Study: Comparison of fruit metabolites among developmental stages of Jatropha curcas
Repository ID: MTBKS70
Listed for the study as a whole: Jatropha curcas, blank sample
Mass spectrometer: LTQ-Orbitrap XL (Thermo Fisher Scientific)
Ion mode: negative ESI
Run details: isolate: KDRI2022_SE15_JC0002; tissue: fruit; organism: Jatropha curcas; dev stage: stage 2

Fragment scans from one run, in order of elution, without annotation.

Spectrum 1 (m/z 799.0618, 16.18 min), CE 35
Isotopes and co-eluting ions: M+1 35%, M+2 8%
245.1409 2
247.1458 4
273.0621 11
290.9815 3
298.9973 4
301.0110 100
317.1003 6
453.0391 3
461.0070 3
479.0834 21
755.0054 3
762.9503 11
771.0392 3
780.9816 32

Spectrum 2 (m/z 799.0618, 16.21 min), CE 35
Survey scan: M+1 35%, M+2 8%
247.0798 3
273.1379 11
298.9950 5
301.0239 100
316.9319 5
435.1163 2
453.1411 3
461.1263 3
478.9631 17
497.0200 2
754.9537 3
762.8879 8
771.0311 2
780.8610 29

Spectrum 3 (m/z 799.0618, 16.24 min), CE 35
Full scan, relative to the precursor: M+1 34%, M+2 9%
247.0362 4
273.0736 11
299.0465 6
300.9885 100
317.0253 6
453.0959 3
461.0182 3
479.0236 20
754.9549 5
762.9351 8
771.0038 2
780.9028 30

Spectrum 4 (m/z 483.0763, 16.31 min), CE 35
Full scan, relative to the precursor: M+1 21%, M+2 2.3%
331.0602 100

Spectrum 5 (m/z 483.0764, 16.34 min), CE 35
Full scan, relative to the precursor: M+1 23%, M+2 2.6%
331.0539 100
423.0407 2

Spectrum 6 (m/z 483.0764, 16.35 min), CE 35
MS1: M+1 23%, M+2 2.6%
271.1320 2
331.0486 100
332.1270 20
423.0272 18
424.0238 4

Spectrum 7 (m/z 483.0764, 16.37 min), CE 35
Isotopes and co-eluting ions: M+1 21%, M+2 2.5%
331.0377 100
423.1109 2

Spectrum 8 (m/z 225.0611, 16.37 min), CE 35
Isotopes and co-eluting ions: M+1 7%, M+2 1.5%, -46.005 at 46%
178.9523 100

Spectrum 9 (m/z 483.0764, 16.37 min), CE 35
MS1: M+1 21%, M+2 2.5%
331.0850 68
332.1030 100
423.0097 7
424.1110 6

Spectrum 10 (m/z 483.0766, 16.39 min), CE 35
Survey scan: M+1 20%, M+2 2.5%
331.0609 100

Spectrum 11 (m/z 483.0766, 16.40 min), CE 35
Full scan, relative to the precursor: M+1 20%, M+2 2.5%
322.0501 2
331.0904 56
332.0857 100
424.1630 3

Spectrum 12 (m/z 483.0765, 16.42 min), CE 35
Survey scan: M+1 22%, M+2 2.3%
331.0543 100

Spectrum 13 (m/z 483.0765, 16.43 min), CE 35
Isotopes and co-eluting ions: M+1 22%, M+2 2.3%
331.0633 57
332.0674 100
423.9896 3

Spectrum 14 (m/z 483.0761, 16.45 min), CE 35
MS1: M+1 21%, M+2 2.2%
331.0586 100

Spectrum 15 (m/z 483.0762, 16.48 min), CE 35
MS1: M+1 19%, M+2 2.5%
331.0847 100

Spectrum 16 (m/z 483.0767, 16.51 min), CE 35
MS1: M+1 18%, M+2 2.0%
331.0782 100
423.0766 2

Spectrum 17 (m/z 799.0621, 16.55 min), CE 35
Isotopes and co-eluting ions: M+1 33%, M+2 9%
247.0684 4
273.1316 10
291.1000 2
298.9811 5
299.9997 2
301.0422 100
316.9787 6
453.0931 3
479.0215 18
496.9718 2
754.8732 4
762.9114 7
780.8494 26

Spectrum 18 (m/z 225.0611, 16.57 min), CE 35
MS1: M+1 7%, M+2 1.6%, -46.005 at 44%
178.9658 100

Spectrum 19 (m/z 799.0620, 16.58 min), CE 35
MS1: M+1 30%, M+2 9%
247.1360 4
273.0307 10
291.1301 2
299.0518 4
300.9873 100
316.9649 6
453.0825 3
478.9753 18
755.0143 3
762.9447 7
780.8639 24

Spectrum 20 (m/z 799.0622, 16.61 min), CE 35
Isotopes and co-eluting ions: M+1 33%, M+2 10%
245.0703 2
247.0430 4
273.1090 11
299.0214 6
301.0135 100
317.0213 6
453.0438 3
461.0269 3
478.9968 19
497.0007 2
755.0217 3
762.9507 8
770.9133 2
780.8345 24

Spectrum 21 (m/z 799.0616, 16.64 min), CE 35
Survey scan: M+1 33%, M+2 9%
247.0881 3
272.9952 11
291.0049 2
299.0182 4
301.0070 100
316.9316 5
453.0821 3
461.1580 2
478.9712 19
754.9529 4
762.9539 7
780.8824 26

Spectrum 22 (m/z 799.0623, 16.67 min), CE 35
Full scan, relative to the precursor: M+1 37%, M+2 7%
245.0895 2
247.0526 3
272.9860 10
299.0621 6
300.9820 100
316.9778 5
453.1197 3
461.0455 3
478.9399 18
755.0421 3
762.9487 7
780.8751 23

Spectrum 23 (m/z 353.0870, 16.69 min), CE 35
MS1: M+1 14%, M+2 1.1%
135.0753 8
173.1054 2
179.0991 45
191.0614 100

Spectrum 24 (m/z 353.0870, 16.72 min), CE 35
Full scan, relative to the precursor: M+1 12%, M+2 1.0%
135.0629 10
173.1847 3
179.0854 46
191.0330 100

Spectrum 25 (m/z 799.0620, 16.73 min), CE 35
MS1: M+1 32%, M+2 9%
245.0613 2
247.1383 3
273.0998 11
284.1288 2
299.0334 5
300.9743 100
317.0377 6
453.1707 3
461.0548 2
478.9728 18
755.0626 3
763.0036 7
780.8688 22

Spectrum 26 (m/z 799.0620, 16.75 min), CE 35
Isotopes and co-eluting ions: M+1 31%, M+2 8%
247.0262 4
273.1445 10
284.0279 2
291.1263 2
299.0043 4
301.0163 100
316.9692 5
453.0449 3
478.9959 21
755.0240 3
762.9717 6
780.8859 24

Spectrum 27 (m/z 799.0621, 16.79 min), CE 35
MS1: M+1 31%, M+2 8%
247.1274 3
273.0174 10
291.0661 2
299.0181 5
300.9884 100
317.0169 5
435.1328 2
453.0538 4
461.0210 2
478.9929 19
754.9117 3
762.9686 6
780.8432 23

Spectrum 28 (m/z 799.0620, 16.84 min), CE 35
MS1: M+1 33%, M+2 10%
247.1471 3
273.1082 10
299.0389 5
300.9721 100
316.9728 5
453.0705 3
461.1369 2
479.1165 19
763.0466 3
780.9075 22

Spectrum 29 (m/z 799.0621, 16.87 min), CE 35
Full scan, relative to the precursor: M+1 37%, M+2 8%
247.0805 3
273.0013 10
299.0421 4
300.9907 100
317.0035 5
452.9990 3
478.9886 19
754.9459 3
762.8874 5
780.8499 19

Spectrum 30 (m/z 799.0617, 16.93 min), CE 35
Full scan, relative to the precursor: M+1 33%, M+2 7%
247.1454 4
273.0571 9
284.1050 2
299.1662 4
300.9942 100
317.0051 5
453.0571 4
460.9520 2
479.0587 18
754.9989 4
762.9011 4
780.9041 20
